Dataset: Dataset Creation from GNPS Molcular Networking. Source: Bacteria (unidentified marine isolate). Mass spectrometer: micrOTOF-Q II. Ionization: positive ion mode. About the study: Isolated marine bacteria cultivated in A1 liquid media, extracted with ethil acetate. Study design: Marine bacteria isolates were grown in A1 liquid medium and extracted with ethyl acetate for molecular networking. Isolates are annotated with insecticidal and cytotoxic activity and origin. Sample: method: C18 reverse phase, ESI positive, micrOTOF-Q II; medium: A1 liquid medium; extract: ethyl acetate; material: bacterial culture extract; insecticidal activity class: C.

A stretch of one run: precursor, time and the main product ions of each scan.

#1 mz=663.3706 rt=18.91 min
mz,intensity
273.136,89
287.214,118
305.223,415
306.232,70
327.207,755
328.204,130
345.178,72
349.198,60
357.218,160
358.217,107
359.151,999
360.159,545
361.176,95
363.168,71
368.242,54
373.188,169
377.173,101
445.208,80
459.227,72
545.264,102
563.264,90
663.363,64

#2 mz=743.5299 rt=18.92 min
mz,intensity
100.036,133
102.088,219
103.092,86
109.100,96
284.257,176
287.220,179
305.229,293
327.201,363
361.240,999
362.246,360
363.268,111
383.285,207
439.245,139
440.145,94
441.228,111
442.232,102
583.407,938
584.425,284
585.404,94
741.387,100
741.517,147
743.528,632

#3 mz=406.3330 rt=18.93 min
mz,intensity
91.047,56
95.076,83
105.071,77
164.068,73
270.284,208
288.088,79
301.239,109
305.230,73
306.217,85
313.805,61
315.091,52
326.366,58
327.213,97
331.196,52
333.212,59
351.214,61
351.337,60
372.252,65
375.219,54
387.222,103
404.337,114
406.328,999

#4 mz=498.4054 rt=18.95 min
mz,intensity
95.079,9
132.074,5
147.091,107
148.092,8
481.373,10
498.404,999

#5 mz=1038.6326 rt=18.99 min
mz,intensity
300.177,93
305.222,109
341.249,74
357.183,138
371.249,162
399.254,74
423.284,79
431.186,78
442.283,150
452.306,103
469.313,104
470.284,179
484.342,71
524.358,81
542.324,81
569.353,73
573.256,92
590.321,93
612.351,72
668.420,83
694.395,67
1038.628,999

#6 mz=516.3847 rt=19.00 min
mz,intensity
98.093,78
305.217,89
364.289,113
380.329,665
381.331,184
399.232,28
479.282,33
514.374,76
516.380,999

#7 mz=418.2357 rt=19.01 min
mz,intensity
91.051,212
97.061,81
101.055,394
102.060,72
105.065,282
107.079,79
111.055,83
129.053,170
155.057,98
301.077,102
302.107,376
311.151,107
344.139,72
353.139,86
356.235,81
381.279,141
385.224,96
400.130,114
401.223,999
402.208,162
402.484,90
416.241,143

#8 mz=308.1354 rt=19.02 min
mz,intensity
91.052,61
118.039,62
156.041,42
264.046,43
265.062,50
265.175,48
276.207,51
288.106,44
288.217,999
289.222,351
293.051,174
294.048,67
306.228,616

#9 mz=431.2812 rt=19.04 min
mz,intensity
92.044,233
97.060,195
102.095,190
107.084,288
119.084,186
130.032,212
137.054,186
143.080,190
147.087,207
257.171,199
269.183,334
279.167,207
291.187,258
295.189,229
299.149,487
343.191,288
375.200,190
379.138,216
395.280,326
413.365,237
415.201,207
429.283,999

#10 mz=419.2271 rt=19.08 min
mz,intensity
101.057,607
111.078,584
118.077,369
124.073,369
129.051,415
133.090,607
264.265,392
302.093,999
307.127,384
312.357,346
337.321,346
339.239,423
347.296,415
357.264,384
359.110,346
366.283,346
367.204,369
376.178,353
386.152,407
401.243,400
404.222,353
406.056,446

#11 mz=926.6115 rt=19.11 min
mz,intensity
112.070,666
171.858,538
267.139,551
301.111,512
307.191,525
315.078,525
327.218,999
331.241,589
339.173,525
370.245,589
375.250,615
379.124,512
402.168,666
413.224,563
436.249,512
445.266,858
492.216,704
509.249,640
566.234,538
642.794,577
659.162,512
863.969,653

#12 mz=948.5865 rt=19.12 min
mz,intensity
133.086,356
291.213,364
307.241,356
310.168,432
316.308,372
320.194,364
343.197,364
357.121,601
365.111,381
374.220,364
414.206,728
426.971,372
431.260,390
477.221,390
505.299,356
542.204,347
551.346,381
647.417,999
648.275,381
755.324,339
798.844,542
868.269,356

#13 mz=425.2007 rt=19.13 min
mz,intensity
91.046,295
95.077,164
101.056,226
107.084,354
110.079,185
157.121,193
261.098,319
263.129,162
280.144,625
281.144,226
291.130,226
292.057,228
308.144,159
318.120,164
333.134,342
334.149,278
379.170,145
392.264,155
407.254,214
408.163,152
423.331,259
425.203,999

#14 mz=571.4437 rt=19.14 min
mz,intensity
105.068,749
107.098,403
119.081,395
154.086,741
283.091,387
287.214,435
288.211,588
305.243,837
327.198,934
337.241,371
354.222,677
361.269,709
392.171,515
397.271,411
401.241,387
438.291,387
487.171,395
535.234,419
537.301,451
553.414,701
554.357,451
569.295,999

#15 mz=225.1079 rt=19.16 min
mz,intensity
91.052,66
97.059,43
105.067,79
106.079,53
107.040,116
112.046,41
114.040,53
115.054,999
117.061,40
119.080,85
140.041,194
141.053,53
142.056,78
143.062,45
152.057,43
167.055,43
169.069,119
191.082,40
205.074,148
207.091,53

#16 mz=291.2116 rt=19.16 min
mz,intensity
94.023,75
95.045,86
97.066,27
103.049,57
104.062,31
105.071,92
109.067,88
117.054,77
118.072,92
119.054,90
120.113,114
121.083,94
122.076,118
123.065,73
145.118,57
164.008,55
239.207,71
248.092,51
275.185,51
281.278,35
289.244,71
291.212,999

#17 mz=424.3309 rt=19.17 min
mz,intensity
95.085,215
105.066,291
115.077,299
175.160,134
280.148,271
281.145,148
285.113,157
286.186,145
288.168,162
295.165,137
303.224,182
351.046,151
351.213,271
355.256,579
356.276,263
373.264,999
387.240,140
389.235,249
390.262,137
391.280,909
407.297,865
408.310,185

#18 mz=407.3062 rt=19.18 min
mz,intensity
91.050,983
105.068,290
106.082,216
147.114,278
270.270,833
271.317,240
279.223,282
301.224,245
303.230,464
313.275,232
325.223,240
329.213,286
353.250,742
355.266,589
356.267,216
369.235,315
371.256,435
372.252,220
373.264,999
389.248,269
391.267,298
405.215,265

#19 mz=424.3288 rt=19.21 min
mz,intensity
91.050,212
99.031,108
99.075,151
107.089,136
115.073,225
270.028,111
280.135,173
285.236,276
301.212,256
303.224,168
308.129,111
310.153,126
337.245,227
355.254,269
365.169,141
371.275,140
372.265,143
373.270,999
391.284,750
407.276,187
408.290,320
409.263,220

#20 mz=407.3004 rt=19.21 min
mz,intensity
99.047,265
105.067,636
109.064,274
115.046,225
119.083,296
123.067,190
131.087,248
145.059,239
233.206,208
270.043,318
270.272,398
298.225,194
299.258,212
303.225,296
333.043,212
353.716,217
355.256,999
357.246,194
371.245,265
373.265,327
389.261,221
390.286,212

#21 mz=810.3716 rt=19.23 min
mz,intensity
105.035,598
301.232,464
323.165,500
327.134,518
345.159,812
364.161,473
377.183,526
431.222,606
432.189,633
449.207,705
488.232,580
517.263,526
519.305,437
536.219,571
603.265,518
604.267,999
629.570,446
645.170,508
689.281,500
707.309,446
717.664,490
794.359,580

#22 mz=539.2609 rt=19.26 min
mz,intensity
101.054,56
102.051,108
107.087,46
108.048,47
109.102,374
120.057,52
126.055,45
136.037,999
137.048,40
146.019,48
154.044,43
155.102,49
265.083,684
266.091,81
283.090,979
284.096,162
521.255,41
537.279,62

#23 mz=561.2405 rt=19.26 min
mz,intensity
91.050,23
109.099,48
282.147,26
305.068,188
305.240,32
306.096,27
337.212,34
398.209,176
399.201,29
427.204,27
428.316,29
441.262,35
443.254,28
458.266,28
471.165,30
508.313,36
525.366,23
527.352,54
558.290,26
559.228,25
559.359,34
561.242,999

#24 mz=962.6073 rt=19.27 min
mz,intensity
105.060,342
265.079,335
285.094,322
288.088,282
299.127,335
349.035,288
385.179,416
398.256,382
453.200,282
488.229,309
498.229,302
498.389,315
503.219,282
523.247,443
556.301,396
561.237,999
562.237,423
568.830,295
573.363,335
575.320,409
595.182,322
835.435,382

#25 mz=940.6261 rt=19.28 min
mz,intensity
112.076,732
270.238,563
278.078,563
287.122,591
341.238,647
359.237,746
361.097,689
366.963,591
367.264,591
377.106,647
387.327,732
395.317,605
397.271,774
414.351,633
431.273,872
441.305,661
451.225,577
480.269,647
482.400,661
525.283,816
540.445,591
639.318,999

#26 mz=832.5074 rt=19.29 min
mz,intensity
91.050,302
105.068,276
106.074,401
133.089,289
247.078,322
286.148,296
295.108,329
314.308,289
340.193,283
361.257,283
362.124,302
370.145,315
386.149,322
403.241,315
409.216,276
444.235,309
446.079,302
481.281,381
808.881,315
816.492,388
817.494,381
832.499,999

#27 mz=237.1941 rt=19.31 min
mz,intensity
85.062,139
88.073,142
91.050,999
95.089,168
96.077,142
103.052,139
104.053,219
105.063,507
106.069,193
111.072,215
115.054,343
117.070,295
119.088,408
120.078,135
122.039,135
122.098,175
125.074,146
129.065,226
130.074,160
133.101,142
145.097,182
184.929,139

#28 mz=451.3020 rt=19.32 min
mz,intensity
105.073,128
267.165,198
268.159,178
269.188,999
270.196,376
271.180,125
297.223,210
298.237,123
299.256,123
305.162,258
308.234,143
315.150,125
321.052,135
325.217,906
343.223,961
344.226,133
383.135,143
395.285,123
435.160,128
449.168,200
449.320,190
451.296,508

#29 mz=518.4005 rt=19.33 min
mz,intensity
98.092,116
109.089,20
119.078,40
270.075,54
288.089,37
330.126,32
380.327,134
381.328,29
382.347,473
383.349,122
404.149,19
483.332,25
516.241,22
516.375,222
518.397,999

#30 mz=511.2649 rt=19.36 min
mz,intensity
91.050,323
102.057,344
105.077,250
107.092,230
108.042,240
109.098,485
119.079,323
136.033,999
311.217,177
354.208,196
355.203,211
356.227,313
376.232,303
377.273,183
378.314,360
395.288,300
455.306,162
476.288,198
493.260,701
494.251,175
495.288,170
509.323,383

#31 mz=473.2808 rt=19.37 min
mz,intensity
93.051,51
202.119,53
283.179,69
289.229,999
290.231,260
291.219,61
302.181,59
305.201,51
328.243,61
338.093,50
355.221,54
369.238,51
370.267,56
401.281,78
421.264,74
437.282,78
439.261,59
454.330,91
455.167,67
455.327,67
456.334,80
471.307,366

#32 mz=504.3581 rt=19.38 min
mz,intensity
119.083,164
281.106,220
317.271,159
319.164,130
323.230,145
331.109,326
334.283,132
335.293,999
336.305,196
352.318,982
353.321,274
355.236,245
367.154,208
407.251,184
431.226,162
440.271,174
441.275,135
467.225,260
487.332,350
488.322,402
501.403,159
502.397,495

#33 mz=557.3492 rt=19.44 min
mz,intensity
103.052,301
105.069,999
106.069,176
112.083,333
121.060,256
133.078,316
141.111,355
265.159,229
267.163,194
288.126,139
291.080,144
306.219,259
341.179,176
367.303,144
413.190,266
456.240,720
457.230,383
458.236,152
468.239,162
486.294,142
540.322,142
555.226,368

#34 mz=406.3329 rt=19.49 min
mz,intensity
91.051,106
103.093,10
121.060,9
253.159,10
270.070,11
270.276,168
271.279,37
273.018,10
288.283,12
307.254,18
311.118,9
327.171,10
333.059,9
350.061,20
354.253,9
356.265,9
364.148,10
371.257,12
395.178,9
404.090,9
404.293,27
406.330,999

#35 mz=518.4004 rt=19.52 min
mz,intensity
98.094,80
288.078,25
307.235,34
382.345,582
383.348,170
384.353,25
518.398,999

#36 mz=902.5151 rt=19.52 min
mz,intensity
271.182,584
292.162,449
307.205,398
309.129,999
331.183,406
361.217,406
397.294,466
399.314,728
415.330,356
416.335,762
417.344,398
424.204,381
437.187,415
477.248,381
488.314,372
491.230,643
518.255,423
545.311,347
573.607,347
600.196,423
656.261,356
708.879,364

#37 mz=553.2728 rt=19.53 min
mz,intensity
109.101,210
130.041,178
136.040,254
141.109,81
257.178,60
279.095,999
280.108,85
297.107,549
298.101,85
307.235,216
329.217,52
336.149,51
341.181,97
406.227,46
421.191,47
471.233,55
519.309,47
522.361,47
534.341,49
535.296,48
551.281,71
553.276,116

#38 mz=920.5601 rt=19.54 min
mz,intensity
121.059,943
203.069,411
303.165,688
310.134,522
315.272,433
317.085,433
329.218,466
330.330,577
373.033,422
384.095,455
417.257,477
437.079,433
437.200,888
462.257,533
477.200,488
483.278,422
504.345,466
505.226,533
508.264,999
605.278,455
642.077,422
725.438,488

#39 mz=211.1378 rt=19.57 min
mz,intensity
79.011,297
82.049,286
91.057,213
95.074,909
96.101,236
97.020,196
98.044,286
105.065,679
106.059,309
107.087,252
108.095,236
109.061,438
113.031,241
114.087,488
115.057,999
119.087,208
123.146,230
125.035,376
133.107,286
135.079,269
137.055,230
140.049,769

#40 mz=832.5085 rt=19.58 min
mz,intensity
105.063,999
106.077,252
121.056,320
133.082,267
307.236,320
343.238,286
360.139,558
363.210,247
377.703,242
382.102,417
383.250,378
415.293,330
500.227,436
501.196,272
512.616,242
529.245,494
594.315,262
606.287,262
625.198,272
627.247,247
816.468,688
817.470,407

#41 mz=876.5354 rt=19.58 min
mz,intensity
105.071,517
112.071,597
121.062,471
287.229,517
307.245,609
308.219,574
324.146,471
325.217,494
348.834,482
355.182,586
391.144,471
401.317,482
426.292,517
428.247,494
429.211,482
494.309,494
495.245,999
497.325,517
521.120,505
572.266,471
573.228,586
680.833,574

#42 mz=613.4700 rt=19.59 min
mz,intensity
289.228,358
290.229,68
305.228,72
307.237,999
308.236,87
399.267,42
595.433,45
596.438,45

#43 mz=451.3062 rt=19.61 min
mz,intensity
105.070,136
107.083,80
119.082,54
143.085,87
145.097,65
159.114,66
267.170,70
269.189,999
270.196,150
273.193,42
297.218,387
311.266,43
325.214,776
326.218,162
343.227,666
344.226,174
345.229,45
415.276,121

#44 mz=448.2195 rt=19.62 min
mz,intensity
105.068,189
119.077,59
155.072,238
255.185,55
267.180,51
269.190,999
279.207,59
282.094,59
285.180,64
286.172,68
297.218,496
299.150,52
307.214,145
311.155,57
325.216,803
343.229,858
345.153,310
361.229,136
415.288,230
431.205,207
432.185,51
446.260,137

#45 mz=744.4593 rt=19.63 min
mz,intensity
105.069,327
106.080,40
121.068,60
133.097,46
147.084,39
269.149,46
306.094,37
313.186,44
325.181,57
361.271,77
367.221,49
383.255,179
387.268,47
403.241,37
437.191,57
441.248,44
451.295,88
473.282,77
727.418,307
728.430,224
742.445,102
744.448,999

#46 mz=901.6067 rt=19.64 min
mz,intensity
142.018,185
255.172,196
269.185,529
270.181,721
308.240,185
325.227,226
335.272,189
343.239,263
344.220,611
345.220,485
351.159,200
355.413,189
363.162,218
388.127,185
416.303,196
417.287,240
451.319,792
452.302,999
453.306,621
492.295,303
543.317,200
805.338,237

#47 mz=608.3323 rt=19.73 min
mz,intensity
101.059,999
107.084,215
269.143,172
273.147,158
283.162,223
287.159,547
301.162,428
305.175,312
306.163,304
319.175,168
369.179,156
374.182,225
387.200,794
388.195,249
401.214,199
405.218,359
485.330,197
487.231,170
505.274,261
506.285,160
591.316,156
606.368,166

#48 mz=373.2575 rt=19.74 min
mz,intensity
91.049,474
93.063,307
97.023,467
109.071,333
113.061,307
122.059,314
123.108,500
129.083,352
138.127,576
145.123,346
149.048,410
313.217,435
319.220,596
323.184,346
337.265,896
338.255,512
347.185,333
355.253,422
356.300,378
357.232,538
371.105,422
371.229,999

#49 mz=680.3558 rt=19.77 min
mz,intensity
95.078,230
101.059,999
273.127,529
287.150,401
289.197,239
305.154,502
327.193,323
339.253,251
355.172,203
359.171,646
371.227,371
373.184,709
374.192,458
392.212,218
392.326,634
473.242,547
491.241,404
492.236,215
538.488,419
578.281,389
678.380,586
680.355,374

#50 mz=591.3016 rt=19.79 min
mz,intensity
95.077,258
98.091,258
107.095,272
109.112,460
117.094,478
120.040,403
131.093,286
236.132,258
283.141,300
288.246,253
289.171,497
325.263,652
327.198,816
339.285,253
393.344,324
423.271,319
538.276,342
556.303,999
557.306,277
573.343,263
575.328,342
589.331,253

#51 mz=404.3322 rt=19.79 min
mz,intensity
91.046,81
93.054,71
100.067,57
109.101,72
115.052,85
145.096,65
264.067,71
270.093,124
270.277,230
275.057,55
283.148,63
284.112,60
286.142,57
287.100,57
288.096,127
289.084,60
313.261,91
371.260,211
385.128,62
385.943,66
386.297,88
404.331,999

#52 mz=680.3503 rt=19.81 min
mz,intensity
101.058,357
273.138,209
287.144,292
305.164,169
355.169,279
359.169,378
373.187,999
374.188,270
387.203,190
391.202,266
459.216,220
460.238,228
473.244,252
474.244,189
477.223,190
491.245,208
545.262,180
559.278,302
577.283,407
578.289,210
663.319,279
680.353,277

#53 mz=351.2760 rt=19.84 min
mz,intensity
105.076,174
109.099,136
115.056,205
117.067,140
125.137,184
136.056,177
143.050,174
291.168,157
296.283,143
301.209,143
303.232,784
306.682,143
308.153,140
310.225,208
331.240,999
332.242,689
332.926,164
333.265,436
335.184,276
335.284,235
342.133,157
349.262,150

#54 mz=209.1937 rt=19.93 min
mz,intensity
91.049,491
93.065,670
95.043,424
96.090,234
98.055,380
103.050,273
104.041,268
105.067,452
107.044,156
109.095,307
111.075,257
112.046,218
112.103,257
114.951,117
115.054,999
124.048,385
126.054,145
137.084,212
138.060,195
139.068,240
140.040,206
167.150,229

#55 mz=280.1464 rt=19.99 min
mz,intensity
95.079,999
96.004,260
102.051,186
107.089,485
118.966,68
122.024,215
129.043,215
140.050,378
149.018,480
159.111,215
190.866,135
264.203,243
266.113,198
278.112,203

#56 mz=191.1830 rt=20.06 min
mz,intensity
91.050,855
93.068,118
103.049,302
105.068,999
106.066,96
107.087,93
109.096,272
115.073,91
117.065,283
119.094,163
120.089,203
121.099,200
135.110,235
136.122,102
149.131,110
162.164,128

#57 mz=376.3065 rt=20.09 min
mz,intensity
91.049,278
93.067,136
95.081,645
96.085,64
97.059,204
103.052,75
105.066,476
106.075,82
107.084,999
109.100,524
110.106,48
111.080,83
119.083,244
120.089,106
121.102,218
125.098,56
133.091,109
135.117,466
136.116,77
151.100,202
153.127,94
191.181,55

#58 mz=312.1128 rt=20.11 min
mz,intensity
97.069,36
103.072,31
107.020,24
115.071,31
116.061,26
121.096,29
123.073,26
132.065,23
140.047,245
141.051,26
167.065,74
185.075,27
213.063,40
257.070,32
265.159,29
267.068,27
267.138,38
269.088,32
293.218,32
298.807,31
310.339,56
312.113,999

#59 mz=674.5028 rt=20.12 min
mz,intensity
117.088,310
270.036,135
285.175,137
291.218,154
292.210,173
311.159,135
327.183,144
335.228,200
337.233,366
342.224,137
349.255,229
357.156,159
455.245,142
484.298,152
537.484,279
655.346,142
656.372,205
657.461,397
658.471,262
671.437,149
672.447,207
674.499,999

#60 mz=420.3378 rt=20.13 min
mz,intensity
95.081,999
105.070,389
107.086,757
109.104,779
117.066,353
121.094,771
128.056,345
191.798,382
195.147,360
260.110,367
284.068,345
298.178,448
302.105,800
313.215,441
349.226,353
361.221,441
385.210,375
401.322,859
403.225,389
404.317,397
418.142,514
418.311,353

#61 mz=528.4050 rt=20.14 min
mz,intensity
96.037,484
103.046,557
110.052,620
112.075,505
131.085,536
136.062,484
146.065,620
154.097,536
256.124,662
269.080,484
291.171,536
295.109,484
305.126,568
339.294,652
347.226,652
375.258,505
386.339,515
409.233,515
473.258,589
510.358,526
511.388,589
526.322,999

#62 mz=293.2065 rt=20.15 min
mz,intensity
91.042,43
106.077,108
107.042,138
109.119,168
118.066,145
121.093,62
259.157,95
265.166,89
274.988,53
275.190,135
275.982,187
276.109,33
277.135,59
278.239,108
280.030,115
281.190,33
291.289,95
293.205,999

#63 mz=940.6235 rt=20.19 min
mz,intensity
112.073,999
127.033,494
145.063,536
285.072,536
298.196,536
300.203,526
333.235,505
342.222,610
376.259,568
383.293,704
384.269,946
385.248,536
386.240,536
401.260,757
403.177,547
411.302,526
454.279,967
462.281,473
587.390,641
636.457,641
757.511,579
913.578,515
